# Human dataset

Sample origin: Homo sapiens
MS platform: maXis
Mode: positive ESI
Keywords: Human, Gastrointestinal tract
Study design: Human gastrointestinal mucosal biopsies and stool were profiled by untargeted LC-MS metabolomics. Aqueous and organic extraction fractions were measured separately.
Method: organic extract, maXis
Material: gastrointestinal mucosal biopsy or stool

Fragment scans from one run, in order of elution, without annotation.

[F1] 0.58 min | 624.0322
        Mass     height %
-------------------------
    393.9699            3
    413.9745            2
    415.9706            2
    455.9857            3
    475.9919            3
    477.9871            5
    540.0044           12
    558.0164            3
    622.0287          100
    624.0327            2

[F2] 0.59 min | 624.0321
        Mass     height %
-------------------------
    393.9686            3
    413.9763            2
    415.9714            2
    455.9864            2
    475.9926            3
    477.9879            5
    540.0048           12
    558.0145            4
    622.0286          100
    624.0311            2

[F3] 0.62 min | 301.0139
        Mass     height %
-------------------------
    107.0609           10
    108.0690           24
    169.0612           10
    185.0819           45
    186.0900          100
    187.0917           13
    204.0316           12
    221.0585           44
    222.0604           10
    223.0540           12

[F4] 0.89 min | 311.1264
        Mass     height %
-------------------------
    114.0910           32
    150.0575           22
    159.0620           50
    170.0476           40
    188.0584           29
    198.0436          100
    198.0942           39
    216.0528           80
    234.0634           25
    299.1051           39

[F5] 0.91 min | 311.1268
        Mass     height %
-------------------------
    114.0907           68
    170.0479           75
    186.0225           49
    188.0603           37
    198.0431          100
    198.0940           72
    216.0549           85
    234.0660           42
    281.0938           38
    299.1041           63

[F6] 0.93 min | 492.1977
        Mass     height %
-------------------------
    172.0437           89
    190.0543          100
    208.0650           47
    266.0317           31
    283.1322           51
    284.0398           35
    285.1277           52
    302.0508           46
    303.1377           68
    379.1143           32

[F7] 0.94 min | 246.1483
        Mass     height %
-------------------------
    114.0908           14
    133.0653           21
    136.0727           73
    142.0700           27
    151.0748          100
    152.0390           30
    160.0809           40
    170.0491           48
    188.0588           37
    206.0674           11

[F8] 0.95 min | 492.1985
        Mass     height %
-------------------------
    172.0444           72
    190.0543          100
    208.0649           52
    265.1216           28
    283.1307           42
    284.0406           49
    285.1275           60
    302.0506           30
    303.1379           64
    379.1134           38

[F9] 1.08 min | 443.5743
        Mass     height %
-------------------------
    170.0248           21
    214.0138           41
    232.0239           37
    281.0938           30
    282.0961           41
    283.0953           30
    299.1034           48
    300.1062          100
    301.1071           31
    302.1074           17

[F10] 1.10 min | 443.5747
        Mass     height %
-------------------------
    170.0232           34
    214.0157           35
    215.0186           25
    232.0276           45
    281.0933           42
    282.0944           43
    283.0947           26
    299.1032           93
    300.1077          100
    301.1050           51

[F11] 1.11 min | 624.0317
        Mass     height %
-------------------------
    393.9697            3
    413.9762            2
    455.9874            2
    475.9912            3
    477.9881            5
    540.0051           13
    558.0154            3
    622.0283          100
    624.0315            3

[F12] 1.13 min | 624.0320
        Mass     height %
-------------------------
    393.9692            4
    413.9756            3
    455.9872            3
    475.9918            3
    477.9877            6
    540.0037           15
    541.0070            2
    558.0143            6
    622.0284          100
    624.0327            3

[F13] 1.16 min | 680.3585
        Mass     height %
-------------------------
    152.0556           19
    181.1012           27
    199.1035           22
    207.1123           26
    248.1589           21
    349.2029           27
    446.2600           56
    470.2776           20
    622.0272           24
    680.3556          100

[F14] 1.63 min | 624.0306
        Mass     height %
-------------------------
    393.9697            3
    415.9721            2
    455.9851            3
    475.9921            3
    477.9868            5
    540.0044           11
    558.0143            4
    622.0286          100

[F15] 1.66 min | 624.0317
        Mass     height %
-------------------------
    393.9689            4
    413.9758            2
    415.9710            2
    455.9863            3
    475.9923            3
    477.9882            6
    540.0043           12
    558.0145            5
    622.0285          100

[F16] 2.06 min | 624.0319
        Mass     height %
-------------------------
    393.9691            3
    413.9752            2
    475.9922            3
    477.9886            4
    540.0045           11
    558.0143            4
    622.0286          100
    624.0316            2

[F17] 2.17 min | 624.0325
        Mass     height %
-------------------------
    393.9690            3
    415.9707            2
    455.9852            3
    475.9914            3
    477.9884            5
    540.0043           12
    558.0139            4
    622.0286          100
    624.0298            2

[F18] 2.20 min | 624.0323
        Mass     height %
-------------------------
    393.9695            3
    413.9752            2
    455.9859            3
    475.9923            3
    477.9880            5
    540.0048           12
    558.0163            4
    622.0285          100
    624.0294            2

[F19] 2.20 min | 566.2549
        Mass     height %
-------------------------
    102.0555           33
    110.0722           29
    136.0754           49
    155.0793           22
    173.0911           25
    187.0712           30
    201.0861          100
    266.1232           33
    365.1891           44
    379.1802           22

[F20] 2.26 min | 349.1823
        Mass     height %
-------------------------
    110.0715           10
    120.0813            8
    129.1015           16
    130.0858           12
    157.1001            8
    180.0752            8
    187.1425           13
    188.0701           12
    208.1068            9
    349.1810          100

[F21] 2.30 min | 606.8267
        Mass     height %
-------------------------
    129.0994           90
    136.0745           16
    187.1048          100
    201.1197           23
    230.1461           37
    369.1473           15
    386.1721           16
    454.2277           19
    499.2505           15
    606.8247           19

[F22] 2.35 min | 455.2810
        Mass     height %
-------------------------
    110.0681           45
    120.0742           32
    129.0978           71
    136.0716           72
    157.1285           45
    175.1135           38
    201.0794           44
    209.0961          100
    269.1126           31
    417.2308           37

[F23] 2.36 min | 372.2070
        Mass     height %
-------------------------
    129.0971           76
    141.0966           32
    143.1122           27
    169.0897           33
    175.1114          100
    186.1156           47
    215.1295           29
    271.1635           32
    272.1226           47
    358.1669           29

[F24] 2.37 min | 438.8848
        Mass     height %
-------------------------
    110.0663           43
    112.0821           36
    129.0974          100
    130.0840           39
    147.1049           50
    157.1276           46
    173.1204           28
    175.1110           28
    185.1240           29
    255.1361           29

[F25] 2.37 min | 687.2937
        Mass     height %
-------------------------
    110.0662           33
    166.0529           27
    175.1141           16
    181.1006           40
    192.0682           38
    209.0938          100
    280.1295           35
    488.2679           12
    574.3286           12
    687.2864           21

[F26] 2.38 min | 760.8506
        Mass     height %
-------------------------
    169.0895           50
    213.0770           25
    240.1237           49
    241.0714           25
    259.0807           18
    342.1150          100
    360.1242           26
    413.1487           51
    444.2255           29
    612.3058           27

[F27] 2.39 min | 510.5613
        Mass     height %
-------------------------
    110.0673           60
    136.0705          100
    175.1116           66
    201.0784           31
    209.0940           30
    266.1133           28
    337.1832           29
    365.1766           28
    417.2270           45
    488.2613           74

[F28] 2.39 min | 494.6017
        Mass     height %
-------------------------
    129.0968           21
    136.0691           16
    169.0902           20
    175.1097           18
    182.0726           22
    187.0992          100
    215.0935           26
    281.1361           21
    386.1604           13
    456.2710           17

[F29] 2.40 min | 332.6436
        Mass     height %
-------------------------
    110.0665           59
    120.0765           31
    136.0700           80
    137.0736           14
    156.0698          100
    174.0825           16
    192.0943           23
    235.1083           32
    237.1122           14
    253.1194           16

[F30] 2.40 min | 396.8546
        Mass     height %
-------------------------
    103.0506           18
    110.0669           39
    120.0757          100
    121.0796           13
    130.0820           12
    147.1077           13
    195.0793           18
    197.0926           14
    201.1141           29
    225.0894           13
